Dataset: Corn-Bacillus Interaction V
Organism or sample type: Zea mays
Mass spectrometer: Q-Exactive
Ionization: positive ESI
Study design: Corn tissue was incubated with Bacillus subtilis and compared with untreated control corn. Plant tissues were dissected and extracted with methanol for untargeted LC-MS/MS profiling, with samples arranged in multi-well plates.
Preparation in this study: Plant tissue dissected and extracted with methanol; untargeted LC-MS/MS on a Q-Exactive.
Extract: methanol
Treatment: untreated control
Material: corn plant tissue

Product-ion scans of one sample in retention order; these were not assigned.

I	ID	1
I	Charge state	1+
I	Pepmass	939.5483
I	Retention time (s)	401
Mass	Rel. Int.
663.2536	0.10
662.2541	0.28
661.2513	0.47
631.2260	0.20
630.2278	0.55
629.2254	1.00
598.2020	0.06
597.1986	0.13
587.2124	0.04
570.2065	0.06
569.2044	0.10
558.1964	0.15
557.1979	0.46
556.1960	0.89
525.1639	0.05
524.1678	0.10
498.1848	0.10
497.1823	0.20
$$$$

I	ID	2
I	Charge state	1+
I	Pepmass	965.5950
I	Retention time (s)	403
Mass	Rel. Int.
965.5934	1.00
934.5902	0.22
933.5919	0.33
688.3115	0.26
687.3021	0.54
686.2933	0.52
656.2854	0.12
655.2737	0.49
638.2763	0.08
627.2912	0.26
596.2704	0.28
595.2590	0.42
566.2286	0.09
563.2423	0.12
540.2507	0.09
537.2536	0.22
536.2512	0.33
404.1996	0.09
$$$$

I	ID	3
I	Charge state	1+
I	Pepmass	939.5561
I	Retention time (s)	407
Mass	Rel. Int.
683.3619	0.13
663.2532	0.09
662.2543	0.28
661.2519	0.47
659.3598	0.06
631.2263	0.20
630.2280	0.60
629.2254	1.00
598.2019	0.06
597.1997	0.11
570.2050	0.05
569.2052	0.09
558.1978	0.13
557.1983	0.41
556.1962	0.77
524.1683	0.08
498.1849	0.07
497.1816	0.15
$$$$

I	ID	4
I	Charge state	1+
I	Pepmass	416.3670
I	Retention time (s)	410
Mass	Rel. Int.
416.3654	0.79
205.1223	0.03
192.1102	0.05
191.1068	0.29
177.0912	0.05
164.0834	0.05
152.0807	0.13
151.0756	1.00
150.0678	0.26
122.0728	0.02
$$$$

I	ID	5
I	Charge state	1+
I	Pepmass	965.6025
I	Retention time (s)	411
Mass	Rel. Int.
965.6053	1.00
934.5956	0.22
933.5860	0.22
916.5645	0.07
687.2989	0.44
686.2945	0.40
685.3786	0.07
656.2861	0.20
655.2886	0.28
596.2672	0.11
595.2629	0.26
567.2635	0.10
563.2421	0.20
551.2784	0.07
537.2579	0.07
536.2510	0.22
242.9501	0.07
83.0866	0.07
$$$$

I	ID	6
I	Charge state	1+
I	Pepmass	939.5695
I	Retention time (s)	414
Mass	Rel. Int.
683.3611	0.11
663.2550	0.09
662.2569	0.34
661.2548	0.57
631.2264	0.19
630.2283	0.63
629.2258	1.00
598.2008	0.07
597.1982	0.09
585.2479	0.11
570.2140	0.09
569.2047	0.08
558.1964	0.13
557.1977	0.41
556.1960	0.75
524.1664	0.08
498.1844	0.09
497.1812	0.17
$$$$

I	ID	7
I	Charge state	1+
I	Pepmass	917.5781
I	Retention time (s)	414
Mass	Rel. Int.
917.5755	0.29
886.5560	0.50
885.5536	0.59
640.2846	0.26
639.2830	0.62
608.2596	0.38
607.2557	1.00
590.2481	0.24
589.2448	0.57
580.2657	0.21
579.2616	0.49
565.2451	0.38
552.2717	0.42
551.2662	0.41
547.2354	0.25
521.2560	0.23
504.2478	0.25
503.2442	0.61
$$$$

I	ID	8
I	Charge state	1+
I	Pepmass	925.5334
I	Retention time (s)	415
Mass	Rel. Int.
800.5643	0.12
799.5637	0.38
647.2471	0.19
631.2380	0.10
630.2254	0.56
629.2261	1.00
571.2386	0.28
570.2242	0.11
569.2219	0.12
558.2028	0.18
557.2104	0.44
556.1968	0.80
522.2663	0.24
521.2550	0.60
515.2544	0.24
497.1927	0.20
477.2736	0.25
91.9275	0.09
$$$$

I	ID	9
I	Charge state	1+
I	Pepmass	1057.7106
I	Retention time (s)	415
Mass	Rel. Int.
734.4803	0.27
733.4775	0.67
623.4987	0.05
622.4881	0.47
621.4864	0.95
600.5159	0.08
599.5074	0.16
576.5169	0.04
575.5132	0.10
453.2451	0.04
347.2194	0.34
134.9819	1.00
109.1025	0.08
95.0856	0.19
93.0709	0.08
91.9269	0.04
83.0861	0.04
81.0709	0.23
$$$$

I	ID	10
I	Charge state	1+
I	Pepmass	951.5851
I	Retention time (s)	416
Mass	Rel. Int.
951.5800	0.49
919.5757	0.15
891.5685	0.08
859.5470	0.14
673.2814	0.28
672.2838	0.27
641.2695	0.23
613.2797	0.17
598.2377	0.46
597.2348	1.00
581.2367	0.27
553.2471	0.08
539.2375	0.21
538.2212	0.32
495.2466	0.23
484.2497	0.08
480.2196	0.10
406.1939	0.15
$$$$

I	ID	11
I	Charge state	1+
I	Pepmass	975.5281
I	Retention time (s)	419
Mass	Rel. Int.
929.5199	0.02
908.5550	0.07
907.5543	0.08
633.2210	0.03
630.2534	0.05
629.2371	0.09
575.2030	0.14
555.2394	0.06
554.2249	0.35
553.2211	1.00
526.2405	0.05
525.2255	0.12
$$$$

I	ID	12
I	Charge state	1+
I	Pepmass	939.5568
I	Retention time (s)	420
Mass	Rel. Int.
683.3600	0.06
663.2517	0.09
662.2545	0.26
661.2516	0.42
631.2260	0.17
630.2278	0.59
629.2253	1.00
598.2029	0.06
597.1992	0.10
570.2068	0.05
569.2042	0.10
558.1970	0.15
557.1984	0.44
556.1962	0.87
525.1689	0.04
524.1672	0.07
498.1837	0.07
497.1826	0.17
$$$$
